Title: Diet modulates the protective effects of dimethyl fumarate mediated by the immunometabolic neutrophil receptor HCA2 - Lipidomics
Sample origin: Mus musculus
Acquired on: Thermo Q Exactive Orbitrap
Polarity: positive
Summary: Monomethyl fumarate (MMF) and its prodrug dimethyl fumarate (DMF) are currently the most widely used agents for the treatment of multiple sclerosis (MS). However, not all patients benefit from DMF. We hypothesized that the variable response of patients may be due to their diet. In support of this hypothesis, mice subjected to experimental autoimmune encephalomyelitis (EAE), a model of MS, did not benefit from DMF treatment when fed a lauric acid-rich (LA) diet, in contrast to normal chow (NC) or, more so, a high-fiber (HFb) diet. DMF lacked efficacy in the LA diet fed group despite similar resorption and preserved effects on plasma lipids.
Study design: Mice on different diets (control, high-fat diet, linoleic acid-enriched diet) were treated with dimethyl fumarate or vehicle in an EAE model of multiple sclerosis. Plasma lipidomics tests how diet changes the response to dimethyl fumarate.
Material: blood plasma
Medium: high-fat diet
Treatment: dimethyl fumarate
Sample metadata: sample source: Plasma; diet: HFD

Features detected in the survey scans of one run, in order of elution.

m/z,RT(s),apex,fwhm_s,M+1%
882.5981,491,3.9e6,16,55
905.5115,491,9.8e5,12,-
892.6244,491,5.8e5,17,106
829.6776,491,5.2e5,13,-
740.5583,494,7.6e6,15,49
623.5025,494,7.5e6,16,40
1493.8818,494,4.9e6,12,81
839.5516,494,3.4e6,12,55
791.6040,494,3.0e6,12,52
883.5313,494,2.4e6,12,68
714.5418,494,2.1e6,12,-
822.5261,494,1.3e6,25,-
766.5342,497,1.2e7,12,44
846.5210,497,6.7e6,9,41
1513.0975,497,5.8e6,29,-
740.5222,497,5.8e6,16,41
1538.1117,497,5.6e6,12,86
816.5888,497,5.1e6,12,53
1561.0988,497,3.5e6,12,-
1536.0863,497,2.7e6,9,-
863.5101,497,1.0e6,12,59
1604.0852,497,8.4e5,36,112
827.5990,500,6.5e6,12,-
649.5169,500,2.0e6,12,59
750.5636,500,1.3e6,9,-
1526.1133,500,1.2e6,16,-
766.5725,503,6.1e6,17,48
1550.1095,503,5.9e6,13,74
1220.3392,503,2.5e6,26,122
1669.1056,503,2.3e6,23,-
1598.6191,503,2.1e6,18,178
1611.6185,503,1.7e6,20,-
1548.1001,503,1.3e6,16,66
1654.0982,503,1.3e6,29,-
1590.1363,506,9.1e6,20,-
1986.3944,506,9.1e6,11,78
1985.8924,506,7.6e6,11,-
1584.1050,506,7.2e6,23,-
2037.8931,506,7.1e6,11,-
1634.6127,506,5.7e6,11,-
1576.1288,506,5.5e6,14,114
1232.3301,506,5.1e6,18,39
1571.6207,506,4.6e6,11,149
1180.3350,506,4.0e6,14,88
807.6727,506,3.8e6,14,-
1623.1131,506,3.6e6,18,149
2039.3980,506,3.6e6,11,-
2339.6864,506,3.5e6,14,-
1459.1203,506,3.4e6,14,-
1600.1210,506,3.1e6,20,75
2039.9060,506,2.7e6,11,-
790.5774,506,2.7e6,18,53
1574.1138,506,2.5e6,17,-
2025.8932,506,2.4e6,20,-
844.5184,506,2.4e6,23,-
2443.6841,506,1.8e6,14,-
1702.0987,506,1.6e6,23,-
1617.6098,506,1.5e6,23,-
2428.6819,506,1.5e6,17,-
594.4851,506,9.5e5,18,-
685.5615,510,5.0e6,14,-
1987.8993,510,4.5e6,14,43
1584.6208,510,3.7e6,14,-
716.5542,510,3.7e6,14,-
1636.6269,510,3.5e6,14,62
1999.9019,510,3.3e6,14,-
1232.8347,510,3.3e6,18,48
1428.1202,510,3.2e6,14,99
1999.3955,510,3.0e6,14,65
1596.1261,510,2.9e6,17,-
2051.4083,510,2.6e6,14,-
1947.9007,510,2.5e6,17,-
2051.9025,510,2.3e6,17,-
666.4826,510,8.5e5,17,-
776.5771,514,6.5e6,17,46
1647.6201,514,3.4e6,17,116
1244.8394,514,3.1e6,17,-
1597.6230,514,2.3e6,10,-
1245.3438,514,2.1e6,17,-
1652.0830,514,1.4e6,26,-
599.5020,517,7.3e6,19,42
1557.1312,517,4.2e6,17,101
896.5342,517,3.5e6,26,-
1632.1114,520,1.0e6,12,-
625.5178,523,9.8e6,12,45
1539.1148,523,5.2e6,12,-
826.5943,523,3.1e6,12,-
742.5714,523,2.1e6,12,-
1520.2061,526,8.3e6,10,101
1976.8904,526,5.0e6,11,-
1195.3285,526,5.0e6,17,-
613.5180,526,4.9e6,10,-
1606.0984,526,4.3e6,17,107
1184.3386,526,4.1e6,18,133
1486.1396,526,3.3e6,31,-
1954.9071,530,1.2e7,11,156
2357.6797,530,1.2e7,11,81
1967.4028,530,1.1e7,11,128
1576.1199,530,9.9e6,14,56
1548.0898,530,8.6e6,21,34
1576.6249,530,8.1e6,15,-
623.5037,530,5.1e6,14,-
1592.5969,530,4.3e6,15,-
2356.6763,530,3.3e6,20,-
2380.6741,530,2.4e6,17,-
2365.6825,530,1.8e6,15,-
2371.6962,534,1.2e7,15,129
2371.1880,534,9.0e6,15,-
2381.6847,534,8.8e6,15,66
2382.1815,534,7.1e6,15,117
1979.9075,534,6.2e6,15,118
1990.8999,534,3.2e6,15,-
575.5016,534,3.0e6,21,-
1612.1248,537,1.1e7,11,136
1588.6287,537,8.3e6,11,-
2395.6930,537,7.9e6,11,-
2385.7067,537,7.4e6,11,-
790.5385,537,7.0e6,21,-
1992.9079,537,5.8e6,15,-
1602.1375,537,5.5e6,15,-
2004.4121,537,5.3e6,24,-
1573.1013,537,4.9e6,15,-
2393.6856,537,4.8e6,18,-
2762.4655,537,2.3e6,15,-
1563.1094,541,5.9e6,28,-
2332.6819,541,2.7e6,36,165
2321.1813,544,6.5e6,29,216
758.4363,544,4.8e6,18,-
1946.4314,544,4.4e6,21,-
1516.9304,546,1.2e7,14,-
1918.8976,546,1.2e7,14,68
1908.4094,546,8.6e6,14,-
705.5876,546,7.2e6,21,-
1908.9076,546,6.8e6,14,-
1527.1154,546,6.6e6,32,165
379.0269,546,6.1e6,14,-
379.2777,546,5.0e6,14,-
1529.1323,546,4.2e6,15,-
2308.6852,550,1.0e7,15,152
1159.3306,550,5.4e6,12,137
796.5215,550,3.9e6,18,45
884.6123,550,3.3e6,21,-
2319.6813,550,2.5e6,18,-
2690.4654,550,2.1e6,14,-
2334.6935,554,1.1e7,15,143
1569.6034,554,1.0e7,15,-
1582.1027,554,9.4e6,21,-
1556.0953,554,8.2e6,18,-
1929.8922,554,8.1e6,12,167
1172.3377,554,7.6e6,15,121
1582.6156,554,6.8e6,11,-
1933.9213,554,5.5e6,21,-
1161.3498,554,4.0e6,21,84
1941.8985,554,3.7e6,36,138
2327.7057,554,3.1e6,28,-
2326.1860,554,2.5e6,28,239
1922.8829,554,2.3e6,18,-
1577.1338,558,1.1e7,11,125
833.5865,558,1.0e7,25,-
2349.2035,558,9.1e6,21,-
1969.4187,558,7.7e6,36,157
1590.6424,558,7.6e6,11,-
1566.6405,558,6.5e6,15,-
1185.3432,558,6.5e6,28,132
1947.4234,558,4.7e6,15,-
1981.9295,558,3.7e6,14,184
1589.6377,558,3.5e6,14,-
2362.2084,558,3.4e6,28,84
2372.6957,558,2.8e6,14,157
1602.6460,558,2.5e6,14,-
1581.6087,558,2.3e6,24,-
1610.1220,558,2.1e6,14,-
651.5316,558,2.1e6,17,-
2376.7004,558,1.8e6,14,-
1198.3527,562,5.8e6,14,75
816.5896,562,4.2e6,21,-
781.6178,562,3.6e6,25,-
1632.1143,562,2.1e6,17,85
1211.3592,562,1.9e6,32,-
717.5905,565,9.1e6,17,59
860.6157,565,6.4e6,13,62
846.5972,565,4.4e6,13,-
1559.1712,569,8.2e6,10,-
842.6254,569,6.6e6,14,64
1614.1415,569,6.0e6,21,92
1604.1598,572,1.1e7,31,106
575.5027,572,8.6e6,15,-
1549.1901,572,7.9e6,11,-
1536.1799,572,7.7e6,15,-
1638.1404,572,7.6e6,14,127
1573.1854,572,3.2e6,21,-
1616.6405,572,3.1e6,19,-
1615.6503,572,1.8e6,31,-
753.5423,575,1.1e7,15,43
1505.2118,575,7.3e6,15,-
753.6702,575,5.7e6,15,51
751.6019,575,3.5e6,15,-
2503.7181,575,2.7e6,12,86
1647.1275,575,2.0e6,31,-
810.6579,575,1.8e6,25,-
